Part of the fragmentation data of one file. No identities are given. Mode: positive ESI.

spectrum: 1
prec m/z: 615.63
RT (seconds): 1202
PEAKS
240.13(60), 247.01(535), 248.03(48), 351.27(183), 358.09(78), 369.25(299),
376.21(166), 466.37(76), 483.30(67), 500.34(165), 501.25(77), 518.27(207),
519.38(76), 557.27(556), 558.22(191), 571.40(66), 580.25(140), 581.24(60),
596.28(200), 597.31(1000), 598.27(734), 599.24(125)

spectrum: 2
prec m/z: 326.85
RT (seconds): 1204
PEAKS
116.04(73), 125.97(68), 155.99(80), 194.99(151), 197.13(95), 211.01(970),
212.12(188), 213.18(160), 224.16(66), 229.09(1000), 230.16(148), 267.14(49),
281.13(37), 282.15(46), 290.19(105), 291.23(40), 298.06(48), 299.22(34),
308.15(547), 309.16(316), 310.23(121), 318.46(46)

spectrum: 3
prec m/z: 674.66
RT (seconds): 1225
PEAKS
319.29(354), 336.23(1000), 338.40(162), 430.14(56), 431.31(95), 493.31(65),
518.64(32), 567.82(36), 572.36(112), 583.45(31), 611.23(65), 612.32(80),
630.82(28), 655.24(569), 656.42(172), 657.37(427), 658.45(38)

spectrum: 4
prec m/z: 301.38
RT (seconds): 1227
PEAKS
155.14(132), 203.00(62), 204.95(266), 239.91(46), 245.02(570), 256.03(260),
258.14(171), 282.12(560), 283.16(774), 284.14(1000), 291.26(173)

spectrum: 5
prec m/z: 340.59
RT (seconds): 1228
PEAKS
111.10(24), 114.08(19), 128.06(23), 156.18(20), 164.13(31), 170.11(21),
184.15(19), 185.20(22), 198.23(23), 199.25(22), 212.20(20), 213.22(40),
227.25(31), 241.20(44), 255.23(41), 269.31(32), 283.32(34), 304.27(544),
305.39(70), 321.20(36), 322.20(1000), 323.30(176)

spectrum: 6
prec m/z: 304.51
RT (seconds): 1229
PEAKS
121.05(143), 135.07(396), 136.09(44), 149.12(271), 163.19(166), 175.14(79),
191.27(39), 192.14(82), 206.14(85), 215.04(113), 219.41(109), 257.09(44),
262.18(43), 285.17(183), 286.16(641), 287.18(1000), 288.05(98), 296.14(162)

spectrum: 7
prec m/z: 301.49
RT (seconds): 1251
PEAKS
169.09(36), 186.00(39), 204.00(38), 245.14(284), 254.09(122), 255.27(35),
256.05(77), 257.18(35), 282.18(302), 283.16(820), 284.06(1000)

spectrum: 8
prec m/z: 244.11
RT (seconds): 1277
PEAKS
111.90(60), 116.09(13), 120.00(73), 129.04(39), 147.01(595), 147.96(62),
180.96(27), 185.04(70), 197.09(51), 203.09(15), 215.09(81), 216.10(57),
217.04(287), 224.98(256), 226.12(768), 227.07(1000), 228.05(81)

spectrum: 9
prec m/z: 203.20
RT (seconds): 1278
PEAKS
69.96(338), 86.04(105), 113.01(230), 132.08(245), 142.99(566), 174.04(129),
176.09(49), 184.98(1000), 186.05(317)

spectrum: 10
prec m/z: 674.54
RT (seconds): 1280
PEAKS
252.27(26), 319.23(60), 336.34(1000), 338.40(447), 518.09(28), 629.40(157),
655.37(385), 656.42(339), 657.41(422), 658.55(26)

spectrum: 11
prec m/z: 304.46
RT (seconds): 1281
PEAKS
121.00(45), 135.01(477), 148.98(299), 150.09(63), 163.04(177), 175.13(92),
177.13(326), 205.14(132), 205.82(41), 228.96(96), 259.09(49), 272.91(41),
285.22(533), 286.13(315), 287.10(1000), 288.23(118), 296.64(40)

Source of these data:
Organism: Streptomyces griseus
Acquired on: LTQ FT
Preparation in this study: Colonies on agar sampled directly by nanoDESI-MS on an LTQ FT instrument.
Material: colony on agar
Treatment: untreated control
Time: day 3
Method: nanoDESI-MS, LTQ FT
Extract: non-polar
Title: Streptomyces griseus vs. bacterial signaling metabolite
